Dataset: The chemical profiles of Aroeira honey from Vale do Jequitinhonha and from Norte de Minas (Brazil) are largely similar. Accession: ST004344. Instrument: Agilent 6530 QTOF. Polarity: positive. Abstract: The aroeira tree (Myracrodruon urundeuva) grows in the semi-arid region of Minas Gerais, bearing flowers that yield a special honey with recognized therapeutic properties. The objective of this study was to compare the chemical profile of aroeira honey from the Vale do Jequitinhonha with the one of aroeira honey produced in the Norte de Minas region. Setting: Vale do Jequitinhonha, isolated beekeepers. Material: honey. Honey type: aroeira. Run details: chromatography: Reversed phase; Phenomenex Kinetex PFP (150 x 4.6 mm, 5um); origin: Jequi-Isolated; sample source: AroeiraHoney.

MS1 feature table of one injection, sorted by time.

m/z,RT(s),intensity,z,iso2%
441.797,526,9.7e2,-,-
263.139,526,2.1e3,-,-
140.960,526,1.3e3,-,-
152.903,526,1.3e3,-,-
355.068,526,1.1e3,-,-
499.141,527,3.3e3,1,-
345.044,527,1.1e3,-,-
347.124,527,2.0e3,-,-
123.098,527,1.4e3,-,-
266.128,528,4.4e3,1,-
347.083,528,1.2e3,-,-
141.959,528,1.2e3,-,-
376.099,528,1.1e3,-,-
123.116,529,1.7e3,-,-
387.142,529,1.4e3,-,-
307.149,529,1.0e3,-,-
209.115,529,4.1e3,-,-
169.122,529,2.5e3,-,-
151.112,529,2.5e3,-,-
259.113,529,1.4e3,-,-
121.100,529,1.1e3,-,-
483.201,530,1.5e3,-,-
273.114,530,1.3e3,-,-
216.123,530,9.7e2,-,-
243.092,530,3.1e3,-,-
279.067,530,1.6e3,-,-
137.964,530,1.4e3,-,-
349.099,530,1.3e3,-,-
324.140,530,1.2e3,-,-
109.029,531,1.7e3,-,-
341.068,531,1.1e3,-,-
208.990,531,3.5e3,-,-
264.980,531,3.2e3,-,-
238.978,531,2.5e3,-,-
365.107,531,1.4e3,-,-
193.019,531,1.3e3,-,-
353.301,531,1.3e3,-,-
219.111,531,1.3e3,-,-
186.147,531,1.2e3,-,-
255.110,531,1.1e3,-,-
256.949,531,1.0e3,-,-
425.053,532,3.2e3,-,-
414.270,532,2.9e3,-,-
300.979,532,2.7e3,-,-
148.990,532,1.5e3,-,-
441.298,532,1.4e3,-,-
307.152,532,1.4e3,-,-
407.138,532,1.4e3,-,-
210.963,532,1.4e3,-,-
192.993,532,1.3e3,-,-
119.050,532,1.1e3,-,-
399.123,532,1.0e3,-,-
345.040,532,1.0e3,-,-
483.020,532,9.7e2,-,-
567.117,532,3.7e3,1,-
236.986,532,3.2e3,-,-
403.071,532,3.2e3,1,-
401.030,532,2.9e3,-,-
607.109,532,2.6e3,1,-
205.029,532,2.5e3,-,-
253.027,532,2.1e3,-,-
629.092,532,1.9e3,-,-
225.110,532,1.7e3,-,-
449.075,532,1.6e3,-,-
176.987,532,1.5e3,-,-
455.158,532,1.4e3,-,-
583.134,532,1.3e3,-,-
360.106,532,1.2e3,-,-
345.149,532,1.2e3,-,-
224.998,532,1.2e3,-,-
102.508,532,1.1e3,-,-
240.974,532,1.1e3,-,-
321.097,532,1.1e3,-,-
175.007,532,9.9e2,-,-
254.951,533,3.5e3,1,-
236.983,533,3.2e3,-,-
118.980,533,2.5e3,-,-
225.034,533,2.0e3,-,-
156.033,533,2.0e3,-,-
369.082,533,2.0e3,-,-
538.138,533,1.9e3,-,-
307.148,533,1.7e3,-,-
401.080,533,1.4e3,-,-
623.074,533,1.3e3,-,-
210.983,533,1.3e3,-,-
241.096,533,1.2e3,-,-
281.024,533,1.2e3,-,-
108.057,533,1.2e3,-,-
589.195,533,1.2e3,-,-
805.132,533,1.1e3,-,-
136.050,533,1.1e3,-,-
265.019,533,1.1e3,-,-
370.085,533,9.7e2,-,-
431.066,533,2.0e3,-,-
105.036,533,1.5e3,-,-
401.074,533,1.4e3,-,-
455.152,533,1.4e3,-,-
193.014,533,1.1e3,-,-
135.044,534,3.5e3,-,-
535.235,534,2.0e3,-,-
334.106,534,1.7e3,-,-
210.960,534,1.3e3,-,-
216.980,534,1.2e3,-,-
387.156,534,1.0e3,-,-
354.147,534,1.0e3,-,-
285.123,534,4.5e3,1,-
117.064,535,2.0e3,-,-
175.121,535,1.8e3,-,-
195.090,535,1.3e3,-,-
116.071,535,1.3e3,-,-
329.169,535,2.6e3,-,-
315.157,535,1.9e3,-,-
143.071,535,1.7e3,-,-
115.055,535,1.5e3,-,-
170.073,535,1.3e3,-,-
331.132,535,1.1e3,-,-
279.161,535,1.0e3,-,-
104.107,535,1.0e3,-,-
267.122,536,3.0e3,-,-
137.098,536,1.4e3,-,-
513.157,536,1.1e3,-,-
261.132,536,1.3e3,-,-
343.131,536,1.1e3,-,-
299.102,537,2.8e3,-,-
151.075,537,1.3e3,-,-
233.027,537,2.1e3,-,-
344.228,537,9.8e2,-,-
327.201,538,3.0e3,1,-
133.066,538,1.7e3,-,-
117.058,539,4.1e3,-,-
128.049,539,2.6e3,-,-
105.035,539,1.4e3,-,-
104.050,539,1.6e3,-,-
351.133,539,1.5e3,-,-
218.117,539,1.3e3,-,-
217.105,539,1.2e3,-,-
409.154,539,1.1e3,-,-
143.002,539,1.0e3,-,-
264.122,539,1.0e3,-,-
325.072,540,1.7e3,-,-
461.242,540,1.6e3,-,-
271.062,540,1.5e3,-,-
287.110,540,1.4e3,-,-
259.120,540,1.0e3,-,-
451.213,540,4.5e3,1,42
107.085,540,3.1e3,-,-
435.236,540,2.9e3,1,50
257.124,540,2.9e3,-,-
263.073,540,2.5e3,-,-
130.192,540,1.6e3,-,-
141.959,540,1.3e3,-,-
127.007,540,1.2e3,-,-
279.043,540,1.0e3,-,-
195.157,541,3.6e3,1,-
118.917,541,2.3e3,-,-
303.105,541,1.7e3,-,-
209.085,541,1.6e3,-,-
133.102,541,1.4e3,-,-
245.136,541,2.4e3,-,-
133.099,541,1.2e3,-,-
161.096,541,1.0e3,-,-
261.111,542,2.2e3,-,-
105.070,542,1.6e3,-,-
137.964,542,1.2e3,-,-
132.004,542,1.0e3,-,-
271.083,542,1.5e3,-,-
152.980,542,1.3e3,-,-
273.184,542,1.1e3,-,-
167.103,542,1.1e3,-,-
170.996,542,1.1e3,-,-
271.086,543,2.1e3,-,-
265.024,543,1.3e3,-,-
121.098,543,1.0e3,-,-
363.163,543,3.4e3,1,-
225.110,543,2.7e3,1,-
279.157,543,1.4e3,-,-
263.141,543,1.2e3,-,-
158.058,544,1.0e3,-,-
299.103,544,3.0e3,-,-
138.965,544,1.1e3,-,-
387.154,544,1.0e3,-,-
267.061,544,1.0e3,-,-
108.081,545,1.4e3,-,-
259.115,545,1.3e3,-,-
275.147,545,2.8e3,-,-
305.148,545,1.3e3,-,-
284.102,545,1.2e3,-,-
285.160,545,1.0e3,-,-
134.943,545,9.8e2,-,-
285.123,546,4.4e3,-,-
381.144,546,2.3e3,-,-
167.107,546,1.6e3,-,-
116.930,546,1.5e3,-,-
249.110,546,1.0e3,-,-
943.989,546,1.5e3,-,-
344.133,546,1.4e3,-,-
149.057,546,1.4e3,-,-
195.091,546,1.1e3,-,-
170.997,546,9.9e2,-,-
267.120,547,2.3e3,-,-
372.158,547,1.4e3,-,-
216.124,547,1.1e3,-,-
347.123,547,2.0e3,-,-
149.095,547,1.4e3,-,-
215.128,547,1.3e3,-,-
366.115,547,1.1e3,-,-
188.071,547,1.1e3,-,-
140.954,547,1.0e3,-,-
201.122,548,1.8e3,-,-
167.035,548,1.4e3,-,-
455.153,548,3.0e3,-,-
223.096,548,1.7e3,-,-
357.210,548,1.5e3,-,-
127.072,548,1.3e3,-,-
309.123,549,2.3e3,-,-
287.111,549,1.2e3,-,-
310.126,549,1.1e3,-,-
377.141,549,2.0e3,-,-
289.122,549,1.6e3,-,-
261.124,549,1.1e3,-,-
261.130,550,1.9e3,-,-
313.116,550,1.2e3,-,-
388.172,550,1.0e3,-,-
249.092,550,2.9e3,-,-
108.085,550,1.8e3,-,-
123.116,550,1.7e3,-,-
449.193,550,1.5e3,-,-
305.157,550,1.4e3,-,-
527.222,550,1.3e3,-,-
553.270,550,1.2e3,-,-
349.184,550,1.2e3,-,-
542.232,550,1.0e3,-,-
109.101,551,4.6e3,-,-
271.064,551,4.5e3,-,-
438.236,551,4.1e3,1,-
243.091,551,2.7e3,-,-
221.102,551,2.3e3,-,-
597.294,551,2.1e3,-,-
241.105,551,1.8e3,-,-
379.148,551,1.7e3,-,-
290.093,551,1.7e3,-,-
309.095,551,1.5e3,-,-
601.066,551,1.2e3,-,-
581.083,551,1.2e3,-,-
213.106,551,1.1e3,-,-
239.113,551,4.5e3,-,-
191.076,551,4.2e3,-,-
227.095,551,4.0e3,-,-
111.081,551,3.6e3,-,-
253.053,551,3.5e3,-,-
263.131,551,2.8e3,-,-
225.059,551,2.8e3,-,-
193.109,551,2.6e3,-,-
393.122,551,2.4e3,-,-
325.027,551,2.0e3,-,-
365.226,551,1.8e3,-,-
579.085,551,1.8e3,-,-
527.228,551,1.8e3,-,-
123.011,551,1.7e3,-,-
470.188,551,1.7e3,-,-
545.131,551,1.6e3,-,-
430.202,551,1.6e3,-,-
266.065,551,1.4e3,-,-
240.114,551,1.4e3,-,-
206.118,551,1.3e3,-,-
383.030,551,1.2e3,-,-
108.996,551,1.1e3,-,-
195.078,551,1.1e3,-,-
497.233,551,1.0e3,-,-
307.057,551,1.0e3,-,-
207.114,551,1.0e3,-,-
431.209,552,4.6e3,-,-
243.024,552,4.4e3,-,-
143.001,552,4.1e3,-,-
541.109,552,3.5e3,1,72
571.144,552,2.4e3,-,-
119.086,552,2.1e3,-,-
401.249,552,2.0e3,-,-
111.012,552,1.8e3,-,-
399.259,552,1.8e3,-,-
223.065,552,1.8e3,-,-
573.141,552,1.7e3,-,-
421.255,552,1.6e3,-,-
581.265,552,1.6e3,-,-
182.122,552,1.5e3,-,-
125.026,552,1.5e3,-,-
547.132,552,1.3e3,-,-
141.022,552,1.2e3,-,-
621.070,552,1.2e3,-,-
578.085,552,1.2e3,-,-
688.983,552,1.1e3,-,-
245.022,552,1.1e3,-,-
565.287,552,1.1e3,-,-
213.075,552,1.0e3,-,-
119.016,552,9.9e2,-,-
588.131,552,9.8e2,-,-
549.129,552,9.8e2,-,-
387.169,552,4.2e3,-,-
261.035,552,4.1e3,-,-
105.070,552,3.6e3,-,-
541.223,552,3.2e3,-,-
105.044,552,1.9e3,-,-
237.080,552,1.6e3,-,-
543.219,552,1.4e3,-,-
227.055,552,1.4e3,-,-
149.068,552,1.3e3,-,-
443.135,552,1.2e3,-,-
142.946,552,1.1e3,-,-
533.261,552,1.1e3,-,-
285.058,552,1.0e3,-,-
383.298,553,2.8e3,-,-
289.075,553,1.9e3,-,-
357.142,553,1.8e3,-,-
267.064,553,1.7e3,-,-
248.098,553,1.6e3,-,-
186.148,553,1.4e3,-,-
323.112,553,9.9e2,-,-
465.187,553,1.9e3,-,-
231.081,553,1.5e3,-,-
598.073,553,1.3e3,-,-
250.093,553,1.3e3,-,-
314.131,553,9.7e2,-,-
318.109,554,1.6e3,-,-
353.112,554,1.3e3,-,-
411.194,554,1.2e3,-,-
308.129,554,1.1e3,-,-
241.075,554,9.7e2,-,-
414.270,554,2.0e3,-,-
273.184,554,1.3e3,-,-
147.056,555,4.1e3,-,-
265.022,555,1.4e3,-,-
125.096,555,1.2e3,-,-
167.107,555,1.6e3,-,-
170.993,555,1.5e3,-,-
381.145,556,1.9e3,1,-
228.102,556,1.8e3,-,-
285.125,556,2.3e3,-,-
193.141,556,1.8e3,-,-
109.029,556,1.6e3,-,-
294.135,556,1.3e3,-,-
353.303,556,1.3e3,-,-
943.984,556,1.2e3,-,-
141.037,556,1.2e3,-,-
216.978,556,1.2e3,-,-
257.130,556,1.1e3,-,-
271.085,557,3.5e3,-,-
319.174,557,2.5e3,-,-
359.158,557,1.2e3,-,-
149.099,557,1.2e3,-,-
250.142,557,1.0e3,-,-
411.163,557,2.2e3,-,-
289.123,557,1.5e3,-,-
336.108,557,1.2e3,-,-
345.146,557,1.2e3,-,-
124.038,557,1.1e3,-,-
225.078,557,1.0e3,-,-
178.087,557,1.0e3,-,-
289.162,558,4.3e3,1,-
215.082,558,3.6e3,-,-
122.968,558,1.5e3,-,-
204.979,558,1.3e3,-,-
201.123,558,1.2e3,-,-
169.076,558,1.7e3,-,-
507.267,558,1.0e3,-,-
140.956,559,9.8e2,-,-
118.918,559,3.7e3,-,-
131.162,559,1.7e3,-,-
337.089,559,1.6e3,-,-
223.100,559,1.2e3,-,-
264.124,559,9.8e2,-,-
349.097,560,1.5e3,-,-
349.181,560,1.1e3,-,-
216.128,560,1.0e3,-,-
123.044,561,1.6e3,-,-
149.059,561,1.5e3,-,-
441.802,561,1.5e3,-,-
441.294,561,1.2e3,-,-
351.140,561,1.1e3,-,-
251.013,561,3.0e3,-,-
153.029,561,2.9e3,-,-
421.021,561,1.7e3,-,-
204.011,561,1.6e3,-,-
244.047,561,1.5e3,-,-
365.111,561,1.3e3,-,-
163.978,561,1.3e3,-,-
177.992,561,1.2e3,-,-
105.038,561,1.1e3,-,-
237.111,561,1.1e3,-,-
148.990,561,9.7e2,-,-
399.041,562,4.5e3,1,-
107.049,562,3.6e3,-,-
191.001,562,3.4e3,-,-
249.026,562,2.8e3,-,-
347.124,562,2.4e3,-,-
147.983,562,1.8e3,-,-
483.148,562,1.6e3,-,-
359.135,562,1.6e3,-,-
105.045,562,1.5e3,-,-
275.995,562,1.4e3,-,-
172.060,562,1.2e3,-,-
